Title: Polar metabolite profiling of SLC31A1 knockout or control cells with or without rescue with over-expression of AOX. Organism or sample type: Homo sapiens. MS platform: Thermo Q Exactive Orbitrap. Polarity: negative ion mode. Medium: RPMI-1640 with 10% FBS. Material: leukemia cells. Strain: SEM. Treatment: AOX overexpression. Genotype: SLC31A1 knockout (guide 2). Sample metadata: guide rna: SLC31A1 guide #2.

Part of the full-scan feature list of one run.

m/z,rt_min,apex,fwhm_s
255.233,5.73,8.6e5,47
189.992,5.73,7.2e5,18
261.974,5.76,7.3e5,7
234.985,5.76,6.3e5,4
395.166,5.78,1.2e6,7
257.868,5.78,1.1e6,15
258.087,5.78,8.7e5,12
594.979,5.78,8.4e5,7
307.004,5.78,1.2e6,21
85.029,5.78,1.2e6,22
102.020,5.78,1.1e6,26
152.984,5.78,9.8e5,28
353.975,5.78,6.4e5,4
130.023,5.78,6.4e5,7
83.014,5.78,6.1e5,13
135.030,5.78,5.9e5,13
230.995,5.78,5.2e5,12
168.046,5.78,4.1e5,9
277.009,5.78,3.6e5,4
145.014,5.81,1.3e6,18
214.987,5.81,9.2e5,9
202.987,5.81,5.7e5,10
123.056,5.81,3.7e5,9
176.984,5.81,3.5e5,6
795.940,5.83,6.3e5,7
198.002,5.83,6.1e5,10
154.047,5.83,4.6e5,26
87.996,5.86,9.0e5,6
154.003,5.86,8.3e5,12
353.974,5.86,4.5e5,6
151.994,5.86,4.2e5,9
307.127,5.86,4.2e5,9
594.979,5.87,5.7e5,13
306.967,5.88,1.3e6,12
154.996,5.88,1.1e6,7
106.996,5.88,1.0e6,9
152.985,5.88,7.6e5,31
156.001,5.88,5.7e5,18
88.106,5.88,4.8e5,9
167.988,5.88,4.6e5,21
175.982,5.88,3.4e5,9
270.042,5.88,2.8e5,6
394.897,5.90,1.3e6,19
258.977,5.90,1.2e6,6
415.010,5.90,3.9e5,6
130.023,5.93,5.8e5,6
257.938,5.93,5.2e5,12
243.985,5.93,4.4e5,7
258.027,5.93,4.1e5,6
338.958,5.95,8.3e5,21
88.106,5.95,3.9e5,7
277.009,5.95,3.7e5,11
258.010,5.97,1.3e6,15
395.941,5.98,7.2e5,10
126.968,5.98,6.7e5,22
232.993,5.98,5.9e5,6
760.970,5.98,5.4e5,6
177.979,5.98,5.3e5,16
409.044,5.98,3.1e5,7
117.019,5.98,2.8e5,7
76.748,5.98,2.5e5,12
122.025,6.00,7.6e5,28
822.913,6.00,6.0e5,9
83.014,6.00,4.7e5,13
261.974,6.00,4.6e5,12
205.974,6.00,3.8e5,10
587.996,6.00,3.7e5,16
310.977,6.00,2.9e5,6
306.843,6.00,2.5e5,5
394.883,6.02,8.6e5,16
153.992,6.03,1.6e6,9
394.757,6.03,1.4e6,9
154.996,6.03,6.2e5,9
156.996,6.03,4.6e5,9
202.987,6.03,4.5e5,6
80.965,6.03,3.8e5,9
351.011,6.03,3.0e5,7
90.028,6.05,4.7e5,34
179.996,6.05,4.1e5,9
258.096,6.05,3.8e5,6
217.021,6.08,5.8e5,32
256.046,6.08,5.3e5,12
123.056,6.08,3.7e5,6
123.009,6.08,3.4e5,6
161.036,6.08,3.0e5,7
286.920,6.08,2.5e5,9
98.994,6.08,2.3e5,6
126.986,6.08,2.3e5,6
277.009,6.10,2.2e5,6
395.190,6.12,4.4e5,6
134.007,6.12,6.0e5,9
174.013,6.12,4.4e5,15
458.909,6.12,3.7e5,15
428.934,6.15,1.6e6,24
307.004,6.15,6.9e5,9
307.000,6.15,6.0e5,6
258.018,6.17,3.2e5,6
106.996,6.17,6.8e5,6
228.951,6.17,4.4e5,6
429.936,6.17,2.7e5,9
248.973,6.17,2.6e5,4
310.977,6.17,2.4e5,4
395.941,6.22,7.3e5,18
822.913,6.22,5.5e5,7
813.926,6.22,5.1e5,12
157.123,6.22,3.3e5,10
225.997,6.22,2.9e5,14
395.050,6.24,7.9e5,9
306.967,6.25,8.3e5,16
258.977,6.25,7.6e5,6
164.018,6.25,5.1e5,12
94.996,6.25,4.9e5,19
185.965,6.25,2.7e5,7
286.920,6.25,2.5e5,4
230.995,6.25,2.3e5,6
395.180,6.27,1.1e6,6
154.996,6.27,7.7e5,7
106.996,6.27,6.6e5,6
182.995,6.27,3.6e5,6
153.946,6.27,3.1e5,12
306.843,6.27,2.5e5,6
394.883,6.29,7.5e5,6
307.131,6.29,1.7e5,4
152.985,6.30,9.2e5,12
258.095,6.30,6.0e5,6
257.874,6.30,6.0e5,4
396.909,6.32,3.6e5,22
154.985,6.32,1.2e6,22
87.996,6.32,7.2e5,7
154.996,6.32,5.1e5,6
139.985,6.32,4.6e5,12
214.995,6.32,3.7e5,18
323.061,6.32,1.8e5,4
283.264,6.32,1.7e5,5
395.036,6.34,1.4e6,31
307.015,6.34,4.1e5,7
594.978,6.34,3.0e5,12
243.990,6.34,2.6e5,7
156.001,6.35,5.1e5,15
127.004,6.35,4.4e5,16
88.106,6.35,3.5e5,12
244.007,6.35,2.8e5,6
258.004,6.37,5.8e5,16
257.963,6.37,7.2e5,9
230.982,6.40,9.6e5,9
153.992,6.42,1.6e6,10
152.985,6.42,7.6e5,9
154.996,6.42,6.0e5,7
795.941,6.42,4.4e5,9
261.974,6.42,3.8e5,12
225.997,6.42,3.1e5,12
310.977,6.42,2.9e5,5
232.993,6.42,2.9e5,12
78.906,6.42,2.0e5,6
87.996,6.45,8.8e5,7
259.970,6.45,3.6e5,9
394.880,6.46,6.6e5,7
399.962,6.46,1.9e5,5
243.990,6.47,3.0e5,6
306.842,6.47,2.5e5,4
154.003,6.49,4.9e5,6
108.003,6.49,4.6e5,12
164.989,6.49,4.4e5,6
232.985,6.49,4.0e5,4
584.977,6.49,3.5e5,9
307.129,6.52,2.6e5,3
152.985,6.54,6.5e5,9
813.926,6.54,5.6e5,25
217.987,6.54,3.6e5,9
98.994,6.54,2.0e5,19
154.963,6.57,8.5e5,12
394.897,6.59,8.7e5,5
394.881,6.59,5.3e5,6
396.011,6.59,3.2e5,10
395.082,6.59,2.0e5,4
416.947,6.59,7.2e5,44
156.001,6.59,3.4e5,21
175.010,6.59,3.2e5,12
275.041,6.59,2.2e5,3
395.188,6.61,6.1e5,6
307.004,6.62,5.2e5,12
106.996,6.62,5.0e5,6
153.946,6.62,3.0e5,27
156.996,6.62,3.0e5,16
277.009,6.62,2.9e5,18
123.994,6.62,2.6e5,10
399.960,6.62,2.0e5,9
153.992,6.64,9.0e5,22
814.922,6.64,2.5e5,6
243.990,6.64,2.3e5,13
76.748,6.64,1.5e5,6
152.985,6.67,5.7e5,15
87.996,6.67,5.1e5,7
154.047,6.67,2.2e5,18
256.974,6.67,2.2e5,3
110.025,6.67,2.1e5,10
396.175,6.67,2.0e5,10
151.994,6.67,1.2e5,6
395.050,6.69,4.5e5,14
812.925,6.69,1.4e6,31
394.752,6.69,7.8e5,10
154.996,6.69,4.5e5,9
108.003,6.69,2.7e5,7
395.159,6.71,3.2e5,7
121.029,6.72,8.2e5,83
248.973,6.72,2.4e5,25
107.991,6.72,2.0e5,12
394.897,6.74,6.6e5,6
228.979,6.74,2.6e5,5
257.874,6.74,1.0e5,6
394.987,6.74,1.6e6,10
94.996,6.74,2.8e5,10
182.995,6.74,1.9e5,7
229.016,6.74,1.9e5,12
162.002,6.74,1.7e5,7
270.042,6.74,1.0e5,13
394.759,6.76,5.9e5,7
396.909,6.76,2.1e5,9
625.952,6.76,1.6e5,13
201.026,6.77,4.4e5,19
568.983,6.77,1.6e5,8
395.757,6.77,1.6e5,3
378.970,6.79,1.2e5,6
217.021,6.79,4.9e5,36
306.967,6.79,4.8e5,7
154.985,6.79,4.1e5,7
814.922,6.79,2.6e5,10
288.918,6.79,1.7e5,3
372.957,6.79,1.6e5,10
256.046,6.81,4.5e5,11
395.185,6.81,3.7e5,7
689.028,6.81,2.0e5,7
274.980,6.81,1.8e5,4
760.970,6.82,4.3e5,25
247.027,6.82,2.7e5,7
316.040,6.82,2.2e5,10
337.041,6.82,1.4e5,6
290.057,6.82,1.2e5,6
247.063,6.84,6.6e5,5
291.053,6.84,4.0e5,6
669.048,6.84,3.1e5,9
246.066,6.84,1.2e5,9
667.030,6.84,1.1e5,6
335.062,6.84,1.1e6,23
129.039,6.84,1.0e6,18
163.061,6.84,9.6e5,18
333.047,6.84,9.1e5,22
165.997,6.84,6.9e5,22
154.996,6.84,2.9e5,9
291.008,6.84,2.5e5,18
125.007,6.84,1.8e5,10
315.072,6.84,1.3e5,18
288.975,6.84,1.3e5,10
657.038,6.84,1.1e5,6
243.990,6.84,9.8e4,4
244.007,6.84,8.2e4,6
439.045,6.86,2.2e5,12
378.989,6.86,1.9e5,20
670.044,6.86,8.6e4,7
321.001,6.87,1.2e6,22
203.037,6.87,9.8e5,9
120.999,6.87,8.6e5,24
151.051,6.87,7.8e5,24
367.990,6.87,6.1e5,18
109.041,6.87,4.6e5,22
174.013,6.87,4.6e5,36
141.019,6.87,4.5e5,4
189.041,6.87,4.2e5,24
124.004,6.87,4.1e5,22
159.011,6.87,3.8e5,9
289.056,6.87,3.2e5,21
594.979,6.87,3.1e5,6
202.041,6.87,2.7e5,6
417.069,6.87,2.3e5,16
166.070,6.87,2.2e5,22
302.052,6.87,1.8e5,6
74.025,6.87,1.7e5,9
164.028,6.87,1.6e5,9
143.018,6.87,1.5e5,6
452.042,6.87,1.5e5,6
291.072,6.87,1.4e5,3
215.056,6.87,1.3e5,7
313.056,6.87,1.2e5,19
212.002,6.87,1.1e5,7
288.044,6.87,1.1e5,16
134.007,6.87,1.1e5,9
300.036,6.87,1.1e5,13
378.970,6.87,8.8e4,7
313.105,6.87,8.5e4,14
142.015,6.89,1.7e6,24
146.046,6.89,1.3e6,22
275.021,6.89,5.9e5,13
135.056,6.89,5.7e5,37
169.062,6.89,2.6e5,27
235.046,6.89,2.5e5,21
126.905,6.89,2.4e5,18
203.020,6.89,2.1e5,21
229.083,6.89,2.0e5,8
133.041,6.89,1.5e5,9
319.048,6.91,1.3e6,12
122.086,6.91,9.7e5,15
152.083,6.91,5.2e5,37
366.996,6.91,5.2e5,18
363.038,6.91,4.2e5,11
318.052,6.91,2.9e5,15
588.992,6.91,2.5e5,10
593.959,6.91,2.4e5,15
126.020,6.91,2.4e5,27
307.067,6.91,2.2e5,23
139.999,6.91,2.2e5,21
103.040,6.91,1.7e5,21
361.022,6.91,1.7e5,14
130.040,6.91,1.7e5,13
140.035,6.91,1.6e5,9
205.035,6.91,1.6e5,21
280.104,6.91,1.5e5,11
274.025,6.91,1.2e5,11
185.009,6.91,1.1e5,9
228.051,6.91,1.0e5,6
233.067,6.91,9.7e4,16
373.022,6.91,9.6e4,7
254.078,6.91,9.6e4,4
147.049,6.91,9.5e4,7
320.069,6.91,9.0e4,8
406.993,6.91,8.3e4,7
390.037,6.93,8.4e5,12
258.062,6.93,3.3e5,22
377.073,6.93,2.5e5,24
493.064,6.93,2.3e5,16
555.022,6.93,2.1e5,15
377.054,6.93,1.1e5,9
389.053,6.93,8.5e4,6
289.029,6.94,9.4e5,19
116.072,6.94,9.4e5,16
152.996,6.94,3.1e5,18
88.988,6.94,2.9e5,31
271.057,6.94,2.2e5,12
518.963,6.94,2.0e5,17
315.036,6.94,1.9e5,25
154.070,6.94,1.9e5,18
291.036,6.94,1.7e5,21
153.031,6.94,1.6e5,58
170.010,6.94,1.2e5,43
362.043,6.94,1.1e5,15
154.015,6.96,9.6e5,83
319.067,6.96,5.3e5,22
123.056,6.96,5.0e5,28
71.014,6.96,4.4e5,12
334.023,6.96,3.2e5,16
76.012,6.96,2.9e5,25
304.067,6.96,2.8e5,23
382.965,6.96,2.1e5,24
485.078,6.96,1.9e5,18
335.016,6.96,1.8e5,27
319.987,6.96,1.7e5,18
385.089,6.96,1.6e5,22
137.105,6.96,1.5e5,18
393.038,6.96,1.1e5,10
465.069,6.96,1.0e5,11
413.084,6.96,8.7e4,15
130.023,6.99,6.5e5,36
273.073,6.99,6.1e5,27
169.014,6.99,3.0e5,30
72.993,6.99,2.3e5,40
278.013,6.99,2.2e5,22
405.068,6.99,2.1e5,19
359.062,6.99,2.0e5,23
161.036,6.99,2.0e5,33
203.056,6.99,1.7e5,19
334.050,6.99,1.7e5,21
290.032,6.99,1.6e5,14
465.100,6.99,1.6e5,18
151.026,6.99,1.3e5,10
381.970,6.99,1.1e5,9
557.020,6.99,8.1e4,12
364.042,6.99,8.0e4,6
337.042,7.01,1.1e5,15
275.997,7.01,5.0e5,18
183.078,7.01,3.7e5,22
245.039,7.01,2.3e5,14
273.062,7.01,1.8e5,24
298.003,7.01,1.6e5,25
433.062,7.01,1.4e5,15
157.014,7.01,1.4e5,51
385.052,7.01,1.3e5,13
242.176,7.01,1.2e5,6
274.076,7.01,1.1e5,9
305.052,7.03,6.0e5,46
241.021,7.03,3.4e5,19
265.057,7.04,1.0e6,21
85.029,7.04,9.7e5,40
287.041,7.04,6.7e5,25
173.029,7.04,5.7e5,22
255.062,7.04,5.6e5,27
122.025,7.04,4.5e5,54
116.035,7.04,4.1e5,43
193.024,7.04,3.1e5,27
365.015,7.04,2.4e5,18
317.052,7.04,1.9e5,34
174.041,7.04,1.9e5,22
